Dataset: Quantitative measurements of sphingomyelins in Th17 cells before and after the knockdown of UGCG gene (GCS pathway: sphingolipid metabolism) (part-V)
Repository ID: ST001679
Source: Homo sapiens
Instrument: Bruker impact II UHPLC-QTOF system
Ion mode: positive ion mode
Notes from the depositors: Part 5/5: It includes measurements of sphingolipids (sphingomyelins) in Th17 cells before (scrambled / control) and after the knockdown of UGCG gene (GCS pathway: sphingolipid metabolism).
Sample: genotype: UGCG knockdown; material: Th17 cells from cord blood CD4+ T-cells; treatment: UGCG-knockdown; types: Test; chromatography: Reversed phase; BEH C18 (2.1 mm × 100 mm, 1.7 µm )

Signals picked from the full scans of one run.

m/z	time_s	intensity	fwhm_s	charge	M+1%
708.487	504	7.2e2	5	-	-
256.904	505	1.6e3	82	-	-
606.615	505	1.1e3	6	-	-
238.084	505	8.8e2	31	-	-
576.503	506	1.6e3	8	-	-
587.364	506	8.3e2	17	-	-
751.511	506	8.0e2	3	-	-
747.623	506	4.5e3	4	1	60
731.648	506	2.1e3	5	1	56
453.427	506	2.0e3	4	1	33
947.692	506	1.3e3	5	-	-
232.895	506	7.7e2	14	-	-
879.736	507	4.8e3	6	1	72
263.098	507	2.6e3	82	-	-
601.516	507	2.0e3	9	1	54
565.556	507	1.0e3	5	-	-
627.533	507	9.3e2	13	-	-
575.500	507	3.7e3	9	-	-
919.676	507	2.0e3	7	1	63
414.068	507	1.3e3	58	-	-
708.720	507	1.1e3	5	-	-
337.042	507	8.5e2	20	-	-
383.108	507	8.3e2	22	-	-
922.677	507	6.9e2	6	-	-
347.313	508	8.4e2	44	-	-
615.452	508	8.3e2	10	-	-
893.660	508	3.9e3	6	-	-
529.174	508	6.9e2	6	-	-
231.890	509	3.5e3	428	-	-
530.169	509	1.9e3	87	-	-
752.745	509	1.5e3	5	1	72
580.599	509	9.5e2	5	-	-
412.195	509	7.4e2	6	-	-
625.495	509	6.9e2	6	-	-
895.663	509	2.2e3	5	-	-
563.573	509	1.8e3	8	1	52
894.663	510	2.0e3	7	-	-
496.229	510	1.6e3	181	-	-
284.329	510	8.3e2	6	-	-
549.485	510	8.0e2	8	-	-
577.513	510	7.3e2	8	-	-
283.048	510	7.3e2	11	-	-
239.887	511	2.2e3	212	-	-
870.649	511	1.8e3	3	-	-
262.103	511	7.6e2	53	-	-
537.557	512	1.9e3	5	1	43
554.584	512	1.2e3	4	-	-
241.885	513	1.9e3	57	-	-
848.511	513	7.2e2	35	-	-
609.378	513	6.8e2	9	-	-
882.657	514	1.0e3	7	1	60
954.826	514	7.6e2	6	-	-
666.429	514	7.0e2	14	-	-
266.923	514	9.7e2	55	-	-
888.795	514	8.3e2	9	1	64
268.958	514	8.2e2	32	-	-
444.329	514	8.0e2	23	-	-
975.754	514	7.6e2	5	-	-
512.146	514	7.5e2	14	-	-
256.939	514	7.4e2	9	-	-
707.542	514	6.9e2	5	-	-
703.507	515	7.8e2	12	-	-
497.233	515	7.7e2	13	-	-
523.470	515	6.9e2	3	-	-
382.105	515	3.0e3	476	-	-
909.725	515	1.0e3	10	1	62
371.239	515	7.8e2	10	-	-
862.780	516	2.6e3	8	1	63
513.143	516	1.8e3	71	-	-
761.584	516	1.0e3	150	-	-
283.173	516	9.1e2	57	-	-
722.734	516	7.0e2	3	-	-
577.589	516	1.0e3	9	-	-
867.736	516	9.4e2	7	1	75
685.493	517	8.6e2	4	-	-
883.709	517	3.5e3	7	1	60
246.874	517	9.3e2	59	-	-
661.529	517	8.6e2	5	-	-
785.695	517	8.3e2	5	-	-
551.572	517	7.9e2	7	-	-
841.721	518	2.0e3	8	1	60
847.817	518	1.3e3	5	1	66
885.775	518	1.0e3	5	-	-
284.329	518	9.1e2	46	-	-
535.506	518	8.3e2	5	-	-
803.659	518	8.2e2	6	-	-
766.761	518	7.5e2	4	-	-
261.101	518	4.7e3	442	-	-
886.780	518	9.2e2	3	-	-
869.799	518	9.0e2	3	-	-
635.512	519	7.6e2	4	-	-
308.952	519	7.2e2	18	-	-
947.705	520	3.0e3	5	1	74
928.827	520	1.5e3	7	1	58
709.537	520	7.8e2	7	-	-
881.661	520	7.1e2	7	-	-
245.902	520	7.0e2	27	-	-
815.700	520	3.7e3	12	1	58
949.755	520	1.5e3	8	1	64
775.654	521	2.0e3	4	1	67
509.490	521	1.5e3	4	-	-
603.532	521	1.3e3	12	1	52
634.645	522	7.4e2	4	-	-
921.690	523	3.5e3	5	1	58
291.017	523	1.7e3	469	-	-
268.921	523	7.8e2	30	-	-
565.352	523	1.1e3	332	-	-
259.914	523	8.1e2	7	-	-
515.410	523	7.6e2	10	-	-
512.413	524	2.6e3	545	-	-
736.749	524	1.2e3	5	1	72
243.286	525	1.1e3	129	-	-
780.776	525	8.9e2	4	-	-
266.959	525	7.8e2	40	-	-
398.823	525	7.3e2	46	-	-
895.676	525	4.8e3	5	1	54
720.549	525	6.9e2	30	-	-
577.515	526	9.4e2	10	-	-
790.585	526	8.7e2	32	-	-
484.382	526	8.6e2	69	-	-
601.468	526	8.0e2	8	-	-
703.507	526	7.5e2	25	-	-
591.604	527	1.3e3	9	1	53
467.209	527	1.0e3	232	-	-
510.295	527	6.9e2	16	-	-
228.267	527	9.6e2	43	-	-
333.279	527	7.4e2	32	-	-
317.303	528	7.0e2	7	-	-
320.823	528	6.9e2	15	-	-
528.407	529	9.8e2	129	-	-
582.615	529	6.9e2	5	-	-
276.194	529	6.8e2	6	-	-
551.500	529	1.3e3	6	1	43
565.588	529	7.9e2	12	-	-
513.318	530	7.5e2	7	-	-
221.860	530	7.4e2	21	-	-
308.050	530	7.1e2	10	-	-
302.876	530	7.0e2	4	-	-
910.686	530	8.9e2	4	1	61
911.741	531	1.5e3	8	1	74
866.804	531	9.0e2	10	-	-
337.041	531	8.8e2	56	-	-
609.380	531	6.8e2	5	-	-
245.900	531	8.6e2	16	-	-
890.811	532	1.2e3	8	1	66
328.204	532	7.8e2	5	-	-
216.017	532	6.9e2	19	-	-
856.724	532	9.7e2	4	-	-
744.451	532	7.2e2	41	-	-
268.921	532	7.0e2	70	-	-
865.798	533	1.7e3	9	-	-
384.104	533	1.6e3	240	-	-
383.108	533	7.4e2	16	-	-
839.742	533	7.0e2	5	-	-
607.449	533	6.8e2	11	-	-
558.417	533	7.8e2	17	-	-
829.703	534	4.7e3	5	-	-
885.725	534	3.2e3	8	1	64
855.720	534	1.9e3	3	-	-
535.506	534	1.4e3	6	1	50
563.537	534	1.3e3	6	-	-
831.701	534	1.2e3	4	-	-
673.586	534	9.9e2	3	-	-
808.771	534	8.6e2	4	-	-
859.710	534	4.9e3	8	1	62
864.796	534	2.5e3	9	-	-
689.560	534	2.4e3	6	1	58
813.726	534	1.8e3	7	1	56
869.752	534	1.1e3	6	1	63
326.842	534	7.4e2	13	-	-
686.436	534	6.9e2	6	-	-
716.546	534	6.8e2	43	-	-
930.842	535	1.8e3	8	1	70
715.526	535	1.1e3	8	-	-
875.850	535	9.4e2	5	-	-
848.512	535	7.2e2	16	-	-
951.770	536	2.0e3	7	1	74
579.604	536	7.4e2	6	-	-
828.415	536	7.3e2	9	-	-
577.332	536	7.2e2	158	-	-
419.312	536	7.2e2	28	-	-
256.939	536	7.0e2	40	-	-
295.954	537	7.3e2	15	-	-
289.254	537	6.8e2	3	-	-
537.522	537	3.9e3	4	1	40
681.491	537	7.8e2	53	-	-
803.685	538	5.0e3	4	1	49
494.230	538	3.0e3	521	-	-
787.711	538	2.8e3	4	1	63
523.469	538	7.2e2	4	-	-
603.531	538	7.2e2	11	-	-
509.490	538	2.5e3	4	1	51
843.736	538	1.6e3	9	1	58
547.400	538	7.5e2	58	-	-
720.587	538	7.0e2	29	-	-
289.037	539	7.5e2	21	-	-
725.553	539	7.2e2	6	-	-
949.721	539	3.8e3	5	1	67
268.957	539	7.0e2	19	-	-
717.587	539	6.9e2	27	-	-
686.436	539	6.9e2	45	-	-
679.428	539	6.8e2	62	-	-
356.296	540	1.8e3	400	-	-
563.440	540	8.7e2	20	-	-
495.235	541	1.3e3	139	-	-
325.318	541	8.6e2	55	-	-
706.588	541	8.6e2	100	-	-
892.534	541	7.3e2	97	-	-
620.434	542	1.1e3	145	-	-
564.356	542	7.6e2	12	-	-
385.342	542	6.8e2	12	-	-
764.782	542	8.1e2	4	-	-
923.706	543	1.6e3	5	1	67
192.886	543	1.0e3	58	-	-
817.703	543	7.8e2	19	-	-
289.255	543	8.7e2	60	-	-
442.336	544	7.8e2	58	-	-
262.104	544	7.1e2	41	-	-
317.303	544	8.4e2	34	-	-
266.959	545	7.0e2	15	-	-
347.313	546	6.9e2	11	-	-
499.313	546	7.4e2	10	-	-
497.235	547	7.0e2	15	-	-
811.557	547	7.0e2	10	-	-
399.323	548	1.0e3	96	-	-
553.368	548	7.0e2	10	-	-
609.379	548	7.5e2	18	-	-
623.452	549	7.7e2	80	-	-
308.953	549	7.0e2	20	-	-
593.620	550	9.5e2	6	-	-
288.025	551	7.5e2	18	-	-
759.536	551	6.9e2	17	-	-
216.017	551	6.9e2	26	-	-
892.827	551	8.9e2	10	1	83
563.537	552	2.0e3	6	1	37
913.756	552	1.0e3	9	1	69
836.802	552	7.5e2	5	-	-
857.732	553	4.7e3	5	1	63
866.812	553	1.6e3	10	-	-
841.758	553	1.8e3	6	1	70
396.824	554	7.0e2	76	-	-
748.580	554	8.6e2	133	-	-
725.517	554	7.3e2	32	-	-
328.382	554	7.2e2	10	-	-
541.447	555	8.4e2	25	-	-
453.245	555	3.3e3	412	-	-
258.898	556	9.2e2	103	-	-
887.741	556	1.8e3	10	1	68
393.294	556	7.0e2	12	-	-
499.312	556	7.0e2	21	-	-
320.823	556	6.8e2	80	-	-
932.857	557	2.9e3	6	1	72
867.816	557	8.5e2	12	-	-
259.913	557	8.1e2	33	-	-
565.555	557	1.1e3	5	-	-
332.102	557	8.4e2	365	-	-
953.786	558	4.4e3	5	1	54
551.500	558	7.7e2	4	-	-
458.318	558	7.0e2	14	-	-
371.314	558	6.9e2	51	-	-
815.742	558	3.0e3	5	1	58
937.812	558	9.3e2	6	1	68
615.453	558	8.7e2	115	-	-
214.250	558	8.3e2	127	-	-
267.966	558	7.4e2	39	-	-
614.481	559	2.4e3	498	-	-
244.877	559	1.7e3	420	-	-
271.931	559	8.4e2	20	-	-
399.249	559	8.3e2	220	-	-
454.244	559	9.1e2	376	-	-
736.571	560	9.0e2	28	-	-
357.345	560	7.1e2	25	-	-
601.469	561	7.8e2	34	-	-
911.798	562	3.3e3	5	1	62
691.575	562	1.2e3	5	1	52
804.485	562	7.0e2	49	-	-
289.058	562	6.9e2	9	-	-
352.244	563	9.2e2	188	-	-
297.239	563	8.2e2	96	-	-
694.462	563	7.9e2	50	-	-
951.737	563	7.8e2	5	1	81
535.333	563	7.8e2	76	-	-
333.279	563	7.5e2	76	-	-
226.104	564	7.6e2	52	-	-
666.431	564	7.0e2	14	-	-
347.313	565	7.3e2	58	-	-
469.208	566	6.8e2	26	-	-
449.860	566	7.4e2	53	-	-
215.123	566	7.3e2	7	-	-
256.939	567	9.1e2	48	-	-
387.232	568	9.8e2	38	-	-
885.782	568	2.5e3	5	1	62
434.383	568	6.9e2	40	-	-
759.536	569	7.6e2	34	-	-
760.460	570	7.6e2	135	-	-
790.586	571	8.9e2	328	-	-
941.787	572	8.4e2	9	1	82
480.333	572	6.9e2	13	-	-
371.257	572	8.3e2	36	-	-
385.343	572	7.0e2	3	-	-
601.467	573	7.3e2	10	-	-
878.133	573	7.8e2	184	-	-
869.789	574	7.0e2	4	-	-
885.766	574	1.3e3	5	1	53
280.160	574	7.8e2	26	-	-
383.108	574	7.0e2	41	-	-
534.798	574	7.0e2	16	-	-
916.776	574	6.9e2	9	-	-
491.307	575	7.6e2	13	-	-
270.313	576	1.3e3	26	-	-
736.572	576	9.2e2	56	-	-
961.891	576	7.0e2	6	-	-
497.234	576	6.8e2	11	-	-
821.599	576	6.8e2	14	-	-
357.298	577	8.9e2	69	-	-
571.426	577	7.1e2	19	-	-
981.817	578	1.0e3	11	1	86
960.888	578	8.1e2	9	-	-
547.401	579	8.0e2	99	-	-
894.843	579	8.8e2	14	-	-
859.748	580	3.1e3	4	1	48
915.773	580	1.1e3	10	-	-
565.554	580	1.9e3	6	1	48
843.773	580	1.0e3	5	1	71
380.875	580	7.6e2	80	-	-
527.400	581	7.3e2	5	-	-
371.238	582	7.5e2	26	-	-
955.803	584	1.9e3	10	1	73
934.874	586	1.3e3	11	1	71
245.900	586	9.6e2	53	-	-
281.903	586	8.2e2	38	-	-
246.875	586	7.9e2	3	-	-
398.823	587	7.1e2	20	-	-
499.313	588	7.9e2	53	-	-
393.293	588	7.2e2	37	-	-
276.194	589	8.9e2	29	-	-
220.892	590	2.6e3	406	-	-
289.021	590	1.7e3	307	-	-
238.085	590	7.2e2	8	-	-
596.220	591	7.4e2	332	-	-
908.858	591	3.6e3	5	1	55
913.812	591	1.4e3	6	1	59
681.491	591	8.7e2	12	-	-
371.238	591	8.1e2	13	-	-
929.787	592	5.0e3	6	1	66
848.512	592	7.7e2	103	-	-
607.449	593	6.8e2	28	-	-
623.452	593	7.7e2	120	-	-
346.153	594	8.4e2	166	-	-
422.212	595	1.6e3	149	1	26
380.335	595	1.4e3	47	-	-
332.296	595	1.2e3	243	-	-
371.314	595	7.1e2	53	-	-
225.205	596	1.6e3	132	-	-
720.549	596	7.0e2	63	-	-
458.345	596	8.6e2	218	-	-
326.207	596	7.5e2	70	-	-
262.104	596	7.4e2	74	-	-
382.344	596	6.9e2	31	-	-
666.430	597	7.9e2	7	-	-
969.818	597	7.9e2	14	1	62
398.823	597	7.0e2	11	-	-
360.293	598	1.3e3	219	-	-
461.877	598	7.7e2	146	-	-
922.873	599	7.7e2	12	1	69
483.379	599	7.0e2	23	-	-
943.801	599	1.2e3	13	1	53
1009.846	600	7.2e2	10	-	-
565.397	601	7.1e2	4	-	-
268.958	602	7.2e2	43	-	-
720.586	602	6.9e2	43	-	-
725.518	602	6.8e2	36	-	-
1087.832	603	8.3e2	6	-	-
328.382	603	7.4e2	76	-	-
1071.859	604	8.1e2	7	1	71
327.199	604	7.3e2	12	-	-
405.348	605	7.2e2	71	-	-
357.298	605	8.3e2	116	-	-
431.238	605	7.7e2	48	-	-
531.823	605	7.0e2	70	-	-
276.195	607	7.1e2	84	-	-
306.036	607	1.2e3	66	-	-
557.345	608	8.2e2	32	-	-
371.238	608	7.3e2	9	-	-
393.293	609	7.1e2	16	-	-
238.085	610	7.8e2	21	-	-
962.904	610	7.5e2	14	-	-
983.833	611	1.1e3	14	1	83
341.313	611	6.9e2	18	-	-
444.330	612	8.6e2	103	-	-
424.361	613	2.2e3	545	-	-
1111.697	613	7.1e2	87	-	-
267.966	614	8.2e2	16	-	-
256.939	614	7.4e2	22	-	-
419.313	614	7.3e2	98	-	-
398.823	614	6.8e2	15	-	-
1101.847	615	1.7e3	6	1	84
1080.920	615	9.6e2	6	1	86
347.313	615	7.0e2	30	-	-
1085.875	615	1.6e3	7	1	90
